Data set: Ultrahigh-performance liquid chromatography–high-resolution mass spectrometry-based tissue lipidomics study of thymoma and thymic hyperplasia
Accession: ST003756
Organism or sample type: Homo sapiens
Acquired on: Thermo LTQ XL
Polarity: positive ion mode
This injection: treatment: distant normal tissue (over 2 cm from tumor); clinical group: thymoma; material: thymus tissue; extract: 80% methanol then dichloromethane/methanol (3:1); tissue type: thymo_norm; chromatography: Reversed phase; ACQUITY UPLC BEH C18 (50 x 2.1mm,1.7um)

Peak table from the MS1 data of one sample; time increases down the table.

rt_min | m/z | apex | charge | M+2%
0.96 | 344.352 | 9.6e3 | - | -
0.96 | 390.276 | 8.3e3 | - | -
0.96 | 625.586 | 4.6e3 | - | -
0.96 | 479.328 | 4.4e3 | - | -
0.96 | 312.016 | 4.0e3 | - | -
0.96 | 196.783 | 3.9e3 | - | -
0.97 | 570.455 | 2.7e4 | 1 | -
0.97 | 614.480 | 1.9e4 | 1 | -
0.97 | 452.393 | 1.9e4 | - | -
0.97 | 504.340 | 8.0e3 | - | -
0.97 | 975.635 | 7.6e3 | - | -
0.97 | 594.374 | 7.3e3 | - | -
0.97 | 958.593 | 6.5e3 | - | -
0.97 | 450.317 | 5.8e3 | - | -
0.99 | 513.385 | 1.9e4 | 1 | -
0.99 | 1009.622 | 1.7e4 | 1 | -
0.99 | 666.430 | 1.3e4 | - | -
0.99 | 297.082 | 1.1e4 | - | -
0.99 | 1001.655 | 9.0e3 | 1 | -
0.99 | 363.309 | 6.8e3 | - | -
0.99 | 468.328 | 6.3e3 | - | -
0.99 | 583.411 | 5.5e3 | - | -
0.99 | 397.403 | 4.5e3 | - | -
0.99 | 388.341 | 4.0e3 | - | -
0.99 | 704.445 | 3.9e3 | - | -
0.99 | 300.201 | 2.9e3 | - | -
1.00 | 403.352 | 4.8e4 | 1 | -
1.00 | 408.367 | 4.5e4 | 1 | -
1.00 | 526.429 | 4.3e4 | 1 | -
1.00 | 959.607 | 4.0e4 | 1 | -
1.00 | 445.366 | 3.7e4 | 1 | -
1.00 | 446.419 | 3.2e4 | 1 | -
1.00 | 548.368 | 2.6e4 | 1 | -
1.00 | 550.270 | 1.9e4 | 1 | -
1.00 | 390.312 | 9.6e3 | - | -
1.00 | 385.349 | 6.1e3 | - | -
1.00 | 120.078 | 5.9e3 | - | -
1.02 | 482.403 | 4.7e4 | 1 | -
1.02 | 350.305 | 4.6e4 | 1 | 25
1.02 | 312.362 | 3.8e4 | 1 | -
1.02 | 427.356 | 3.5e4 | 1 | -
1.02 | 322.273 | 2.6e4 | - | -
1.02 | 305.247 | 1.4e4 | - | -
1.02 | 196.864 | 1.3e4 | - | -
1.02 | 485.358 | 9.6e3 | - | -
1.02 | 435.369 | 8.0e3 | - | -
1.02 | 337.273 | 7.2e3 | - | -
1.02 | 319.284 | 6.9e3 | - | -
1.02 | 430.407 | 6.4e3 | - | -
1.02 | 326.377 | 5.8e3 | - | -
1.02 | 122.125 | 5.1e3 | - | -
1.02 | 892.656 | 2.4e3 | - | -
1.04 | 292.284 | 5.4e4 | 1 | -
1.04 | 438.377 | 4.9e4 | 1 | -
1.04 | 466.408 | 6.2e3 | - | -
1.04 | 443.267 | 5.0e3 | - | -
1.04 | 198.746 | 4.3e3 | - | -
1.04 | 241.421 | 3.2e3 | - | -
1.05 | 244.190 | 3.3e4 | - | -
1.05 | 401.408 | 2.4e4 | 1 | -
1.05 | 384.310 | 2.3e4 | 1 | -
1.05 | 320.315 | 2.1e4 | - | -
1.05 | 275.258 | 1.6e4 | - | -
1.05 | 268.227 | 1.4e4 | - | -
1.05 | 760.574 | 1.0e4 | - | -
1.05 | 310.273 | 8.9e3 | - | -
1.05 | 804.601 | 5.9e3 | - | -
1.05 | 205.085 | 4.1e3 | - | -
1.07 | 559.518 | 6.0e4 | 1 | -
1.07 | 394.352 | 5.8e4 | 1 | -
1.07 | 284.222 | 3.3e4 | - | -
1.07 | 650.436 | 1.9e4 | 1 | -
1.07 | 238.216 | 1.3e4 | - | -
1.07 | 422.382 | 1.3e4 | - | -
1.07 | 484.304 | 1.0e4 | 1 | -
1.07 | 338.341 | 5.9e3 | - | -
1.07 | 414.392 | 5.0e3 | - | -
1.07 | 462.293 | 4.2e3 | - | -
1.07 | 166.086 | 3.5e3 | - | -
1.07 | 113.070 | 3.2e3 | - | -
1.07 | 432.278 | 2.8e3 | - | -
1.09 | 297.290 | 5.0e4 | 1 | -
1.09 | 325.321 | 3.6e4 | 1 | -
1.09 | 350.326 | 2.8e4 | - | -
1.09 | 103.111 | 1.9e4 | - | -
1.09 | 716.548 | 1.1e4 | 1 | -
1.09 | 537.147 | 1.1e4 | - | -
1.09 | 371.100 | 9.1e3 | - | -
1.09 | 482.358 | 7.2e3 | - | -
1.09 | 364.214 | 6.8e3 | - | -
1.09 | 676.451 | 5.9e3 | - | -
1.09 | 205.074 | 4.9e3 | - | -
1.09 | 456.289 | 4.7e3 | - | -
1.09 | 558.167 | 4.3e3 | - | -
1.09 | 734.016 | 4.2e3 | - | -
1.09 | 263.237 | 3.3e3 | - | -
1.09 | 298.346 | 3.0e3 | - | -
1.09 | 221.060 | 2.5e3 | - | -
1.09 | 429.410 | 2.4e3 | - | -
1.10 | 250.956 | 2.9e4 | - | -
1.10 | 378.357 | 1.5e4 | - | -
1.10 | 672.523 | 1.3e4 | 1 | -
1.10 | 467.277 | 9.8e3 | 1 | -
1.10 | 438.296 | 7.3e3 | - | -
1.10 | 808.566 | 7.0e3 | 1 | -
1.10 | 824.560 | 6.9e3 | - | -
1.10 | 369.383 | 5.5e3 | - | -
1.10 | 711.502 | 4.7e3 | - | -
1.10 | 388.392 | 4.7e3 | - | -
1.10 | 333.299 | 4.0e3 | - | -
1.10 | 144.138 | 2.8e3 | - | -
1.10 | 111.055 | 2.6e3 | - | -
1.12 | 117.138 | 2.0e4 | - | -
1.12 | 628.496 | 1.7e4 | 1 | -
1.12 | 143.154 | 1.2e4 | - | -
1.12 | 526.311 | 9.0e3 | 1 | -
1.12 | 689.490 | 8.2e3 | 2 | -
1.12 | 508.374 | 7.5e3 | - | -
1.12 | 532.337 | 6.9e3 | - | -
1.12 | 379.000 | 3.8e3 | - | -
1.12 | 212.200 | 3.2e3 | - | -
1.12 | 112.094 | 3.1e3 | - | -
1.12 | 102.125 | 2.8e3 | - | -
1.12 | 494.321 | 2.8e3 | - | -
1.14 | 436.341 | 5.3e4 | 1 | -
1.14 | 427.424 | 2.9e4 | - | -
1.14 | 584.471 | 1.8e4 | 1 | -
1.14 | 324.216 | 1.1e4 | - | -
1.14 | 667.477 | 1.0e4 | 2 | -
1.14 | 558.352 | 7.6e3 | - | -
1.14 | 822.545 | 6.7e3 | - | -
1.14 | 270.315 | 6.0e3 | - | -
1.14 | 806.549 | 4.8e3 | - | -
1.14 | 334.331 | 4.7e3 | - | -
1.14 | 240.180 | 4.4e3 | - | -
1.14 | 131.117 | 3.3e3 | - | -
1.14 | 384.934 | 3.0e3 | - | -
1.14 | 416.371 | 2.8e3 | - | -
1.14 | 118.122 | 2.8e3 | - | -
1.14 | 460.253 | 2.5e3 | - | -
1.15 | 572.393 | 4.9e4 | 1 | -
1.15 | 139.122 | 3.4e4 | - | -
1.15 | 116.143 | 2.8e4 | - | -
1.15 | 184.180 | 2.7e4 | - | -
1.15 | 540.445 | 2.1e4 | 1 | -
1.15 | 544.360 | 1.9e4 | 1 | -
1.15 | 125.107 | 1.4e4 | - | -
1.15 | 623.449 | 1.4e4 | 2 | -
1.15 | 645.462 | 1.2e4 | 2 | -
1.15 | 354.311 | 5.1e3 | - | -
1.15 | 417.367 | 4.7e3 | - | -
1.15 | 480.424 | 3.8e3 | - | -
1.15 | 123.091 | 3.5e3 | - | -
1.15 | 175.163 | 3.3e3 | - | -
1.15 | 488.298 | 2.8e3 | - | -
1.15 | 103.122 | 2.7e3 | - | -
1.17 | 363.310 | 4.8e4 | 1 | -
1.17 | 145.169 | 4.4e4 | - | -
1.17 | 125.986 | 1.8e4 | - | -
1.17 | 496.418 | 1.8e4 | 1 | -
1.17 | 601.436 | 1.2e4 | 2 | -
1.17 | 372.346 | 9.3e3 | - | -
1.17 | 259.965 | 3.6e3 | - | -
1.17 | 564.393 | 2.5e3 | - | -
1.19 | 256.227 | 6.1e4 | 1 | -
1.19 | 459.414 | 4.0e4 | 1 | -
1.19 | 610.459 | 1.1e4 | 1 | -
1.19 | 422.346 | 1.1e4 | - | -
1.19 | 579.423 | 1.1e4 | 2 | -
1.19 | 444.377 | 4.8e3 | - | -
1.19 | 273.253 | 4.5e3 | - | -
1.19 | 436.398 | 4.4e3 | - | -
1.19 | 409.370 | 3.9e3 | - | -
1.21 | 457.397 | 5.3e3 | - | -
1.21 | 132.138 | 3.2e3 | - | -
1.22 | 209.153 | 6.0e4 | 1 | -
1.22 | 163.148 | 5.3e4 | - | -
1.22 | 191.143 | 4.6e4 | - | -
1.22 | 107.085 | 1.9e4 | - | -
1.22 | 452.393 | 1.9e4 | 1 | -
1.22 | 131.085 | 1.5e4 | - | -
1.22 | 149.132 | 1.3e4 | - | -
1.22 | 198.185 | 1.3e4 | - | -
1.22 | 476.214 | 1.0e4 | - | -
1.22 | 109.100 | 7.1e3 | - | -
1.22 | 107.847 | 5.6e3 | - | -
1.22 | 175.148 | 4.4e3 | - | -
1.22 | 432.244 | 4.2e3 | - | -
1.22 | 399.320 | 3.4e3 | - | -
1.22 | 133.100 | 3.3e3 | - | -
1.24 | 537.533 | 6.3e4 | 1 | -
1.24 | 270.243 | 6.0e4 | 1 | -
1.24 | 431.366 | 1.5e4 | 1 | -
1.24 | 209.177 | 1.5e4 | - | -
1.24 | 244.195 | 1.5e4 | - | -
1.24 | 372.099 | 1.1e4 | - | -
1.24 | 208.169 | 1.0e4 | - | -
1.24 | 328.320 | 8.3e3 | - | -
1.24 | 550.384 | 7.5e3 | - | -
1.24 | 368.315 | 7.4e3 | - | -
1.24 | 535.397 | 6.5e3 | 2 | -
1.24 | 431.358 | 6.5e3 | - | -
1.24 | 472.355 | 5.8e3 | - | -
1.24 | 373.096 | 5.6e3 | - | -
1.24 | 147.116 | 5.5e3 | - | -
1.24 | 557.410 | 5.1e3 | 2 | -
1.24 | 431.157 | 5.1e3 | - | -
1.24 | 1096.788 | 4.0e3 | - | -
1.24 | 254.211 | 3.6e3 | - | -
1.24 | 276.280 | 2.6e3 | - | -
1.26 | 327.336 | 6.4e4 | 1 | -
1.26 | 408.367 | 2.1e4 | - | -
1.26 | 428.408 | 1.7e4 | - | -
1.26 | 458.304 | 1.5e4 | 1 | -
1.26 | 366.230 | 1.4e4 | - | -
1.26 | 449.182 | 8.7e3 | - | -
1.26 | 444.361 | 7.8e3 | - | -
1.26 | 623.526 | 7.4e3 | - | -
1.26 | 665.573 | 5.8e3 | - | -
1.26 | 532.225 | 5.4e3 | - | -
1.26 | 1008.736 | 4.8e3 | - | -
1.26 | 622.406 | 3.9e3 | - | -
1.26 | 298.274 | 3.5e3 | - | -
1.26 | 198.732 | 3.2e3 | - | -
1.27 | 917.782 | 3.2e4 | 1 | 17
1.27 | 230.247 | 1.2e4 | - | -
1.27 | 562.480 | 1.1e4 | - | -
1.27 | 578.474 | 8.9e3 | - | -
1.27 | 513.385 | 6.2e3 | - | -
1.27 | 549.407 | 4.7e3 | - | -
1.27 | 347.334 | 4.0e3 | - | -
1.27 | 237.185 | 3.8e3 | - | -
1.27 | 236.167 | 2.8e3 | - | -
1.29 | 667.596 | 4.0e4 | 1 | 8
1.29 | 273.493 | 7.0e3 | - | -
1.29 | 198.742 | 7.0e3 | - | -
1.29 | 534.353 | 6.8e3 | - | -
1.29 | 376.317 | 6.6e3 | - | -
1.29 | 488.392 | 5.6e3 | - | -
1.29 | 696.506 | 5.3e3 | - | -
1.29 | 429.189 | 5.2e3 | - | -
1.29 | 453.165 | 5.0e3 | - | -
1.29 | 258.279 | 4.9e3 | - | -
1.29 | 244.199 | 4.5e3 | - | -
1.29 | 1021.831 | 4.3e3 | - | -
1.29 | 385.349 | 3.2e3 | - | -
1.29 | 491.372 | 2.5e3 | 2 | -
1.31 | 508.338 | 5.5e4 | 1 | -
1.31 | 353.265 | 3.4e4 | - | -
1.31 | 682.517 | 2.2e4 | 1 | -
1.31 | 966.788 | 1.8e4 | 1 | -
1.31 | 105.042 | 1.4e4 | - | -
1.31 | 634.535 | 1.0e4 | - | -
1.31 | 146.164 | 1.0e4 | - | -
1.31 | 403.352 | 9.8e3 | - | -
1.31 | 437.191 | 9.5e3 | - | -
1.31 | 585.530 | 9.1e3 | - | -
1.31 | 250.177 | 8.6e3 | - | -
1.31 | 362.301 | 8.1e3 | - | -
1.31 | 1198.022 | 5.9e3 | 1 | -
1.31 | 230.202 | 5.8e3 | - | -
1.31 | 612.553 | 5.7e3 | - | -
1.31 | 964.710 | 5.6e3 | - | -
1.31 | 769.468 | 5.3e3 | - | -
1.31 | 198.735 | 5.2e3 | - | -
1.31 | 221.175 | 4.6e3 | - | -
1.31 | 406.327 | 4.5e3 | - | -
1.31 | 563.535 | 4.4e3 | - | -
1.31 | 374.301 | 4.4e3 | - | -
1.31 | 1050.739 | 3.4e3 | - | -
1.31 | 798.488 | 3.0e3 | - | -
1.31 | 507.269 | 2.6e3 | - | -
1.32 | 685.517 | 5.8e4 | 1 | -
1.32 | 691.527 | 5.7e4 | 1 | 8
1.32 | 227.164 | 5.6e4 | - | -
1.32 | 348.310 | 4.2e4 | 1 | -
1.32 | 793.625 | 3.4e4 | 1 | 11
1.32 | 686.571 | 2.3e4 | 1 | -
1.32 | 415.235 | 2.1e4 | 1 | -
1.32 | 707.499 | 1.9e4 | 1 | -
1.32 | 181.158 | 1.6e4 | - | -
1.32 | 690.529 | 1.5e4 | - | -
1.32 | 364.341 | 1.4e4 | - | -
1.32 | 193.158 | 9.2e3 | - | -
1.32 | 745.511 | 9.2e3 | - | -
1.32 | 331.283 | 8.3e3 | - | -
1.32 | 445.372 | 7.3e3 | - | -
1.32 | 549.316 | 7.0e3 | - | -
1.32 | 282.270 | 6.8e3 | - | -
1.32 | 282.285 | 6.7e3 | - | -
1.32 | 313.273 | 6.4e3 | - | -
1.32 | 626.408 | 6.2e3 | - | -
1.32 | 111.080 | 5.7e3 | - | -
1.32 | 266.172 | 5.6e3 | - | -
1.32 | 214.180 | 4.0e3 | - | -
1.32 | 813.496 | 3.5e3 | - | -
1.32 | 846.545 | 3.1e3 | - | -
1.34 | 565.402 | 4.1e4 | 1 | -
1.34 | 356.351 | 2.2e4 | 1 | -
1.34 | 340.393 | 1.0e4 | - | -
1.34 | 211.169 | 1.0e4 | - | -
1.34 | 198.740 | 6.5e3 | - | -
1.34 | 535.225 | 6.3e3 | - | -
1.34 | 916.750 | 6.2e3 | - | -
1.34 | 920.683 | 5.7e3 | 1 | -
1.34 | 308.294 | 5.7e3 | - | -
1.34 | 447.251 | 4.9e3 | - | -
1.34 | 296.294 | 4.5e3 | - | -
1.34 | 794.942 | 4.5e3 | - | -
1.34 | 635.479 | 4.2e3 | - | -
1.34 | 965.666 | 3.7e3 | - | -
1.34 | 294.278 | 3.6e3 | - | -
1.34 | 770.490 | 3.4e3 | - | -
1.34 | 483.222 | 2.9e3 | - | -
1.36 | 401.247 | 4.2e4 | 1 | -
1.36 | 461.303 | 2.3e4 | 1 | -
1.36 | 714.601 | 1.9e4 | 1 | -
1.36 | 296.258 | 3.2e3 | - | -
1.37 | 610.459 | 1.7e4 | 1 | -
1.37 | 527.334 | 9.8e3 | 1 | -
1.37 | 876.659 | 7.3e3 | - | -
1.37 | 713.607 | 4.7e3 | - | -
1.37 | 392.371 | 3.3e3 | - | -
1.37 | 397.377 | 2.9e3 | - | -
1.39 | 320.315 | 9.7e3 | - | -
1.39 | 832.631 | 8.3e3 | 1 | -
1.39 | 350.304 | 3.6e3 | - | -
1.39 | 469.233 | 3.5e3 | - | -
1.39 | 158.165 | 2.9e3 | - | -
1.39 | 491.455 | 2.4e3 | - | -
1.41 | 572.393 | 5.8e4 | 1 | 4
1.41 | 615.579 | 5.8e3 | - | -
1.41 | 348.346 | 4.3e3 | - | -
1.41 | 835.583 | 3.0e3 | - | -
1.41 | 813.573 | 2.9e3 | - | -
1.43 | 788.606 | 9.0e3 | 1 | -
1.43 | 678.467 | 8.2e3 | 1 | -
1.43 | 273.253 | 3.8e3 | - | -
1.43 | 262.237 | 2.9e3 | - | -
1.43 | 612.475 | 2.5e3 | - | -
1.44 | 606.507 | 1.5e4 | 1 | -
1.44 | 162.112 | 2.5e3 | - | -
1.46 | 558.435 | 4.3e4 | 1 | -
1.46 | 791.558 | 3.4e3 | 2 | -
1.46 | 906.255 | 2.5e3 | - | -
1.46 | 413.408 | 2.5e3 | - | -
1.48 | 379.367 | 5.5e4 | 1 | -
1.48 | 426.465 | 1.3e4 | 1 | -
1.48 | 351.336 | 1.1e4 | - | -
1.48 | 744.580 | 8.7e3 | - | -
1.48 | 769.543 | 6.4e3 | 2 | -
1.48 | 510.390 | 3.4e3 | - | -
1.50 | 747.532 | 1.0e4 | 2 | -
1.50 | 700.554 | 7.9e3 | 1 | -
1.50 | 470.418 | 2.4e3 | - | -
1.52 | 466.327 | 6.2e3 | - | -
1.52 | 632.522 | 5.4e3 | 1 | -
1.54 | 145.169 | 5.3e4 | - | -
1.54 | 725.518 | 9.7e3 | 2 | -
1.54 | 950.630 | 3.9e3 | 1 | -
1.54 | 852.592 | 3.3e3 | - | -
1.54 | 836.598 | 3.2e3 | - | -
1.56 | 978.662 | 8.9e3 | 1 | -
1.56 | 445.398 | 3.6e3 | - | -
1.56 | 965.646 | 2.8e3 | - | -
1.58 | 186.043 | 6.0e4 | - | -
1.58 | 703.505 | 1.5e4 | 2 | -
1.58 | 656.528 | 8.3e3 | 1 | -
1.58 | 114.065 | 7.8e3 | - | -
1.58 | 191.085 | 2.8e3 | - | -
1.58 | 832.237 | 2.7e3 | - | -
1.58 | 409.016 | 2.4e3 | - | -
1.58 | 684.201 | 2.4e3 | - | -
1.59 | 125.107 | 2.3e4 | - | -
1.59 | 143.154 | 1.8e4 | - | -
1.61 | 681.492 | 2.1e4 | 2 | -
1.61 | 367.367 | 8.5e3 | - | -
1.61 | 384.934 | 6.4e3 | - | -
1.61 | 395.398 | 4.2e3 | - | -
1.61 | 139.050 | 3.2e3 | - | -
1.61 | 338.341 | 3.0e3 | - | -
1.61 | 491.455 | 2.4e3 | - | -
1.63 | 324.216 | 2.2e4 | 1 | -
1.63 | 130.158 | 2.0e4 | - | -
1.63 | 612.502 | 7.6e3 | 1 | -
1.63 | 806.551 | 5.9e3 | 1 | -
1.63 | 259.965 | 5.5e3 | - | -
1.63 | 231.971 | 4.2e3 | - | -
1.63 | 568.538 | 3.0e3 | - | -
1.65 | 659.479 | 2.3e4 | 2 | -
1.65 | 284.206 | 2.6e3 | - | -
1.67 | 294.982 | 2.4e3 | - | -
1.69 | 459.414 | 5.7e4 | 1 | -
1.69 | 637.467 | 3.4e4 | 2 | -
1.69 | 486.392 | 1.9e4 | 1 | -
1.69 | 182.165 | 1.5e4 | - | -
1.69 | 568.476 | 6.7e3 | - | -
1.69 | 256.227 | 6.1e3 | - | -
1.69 | 196.863 | 4.8e3 | - | -
1.69 | 788.541 | 2.6e3 | - | -
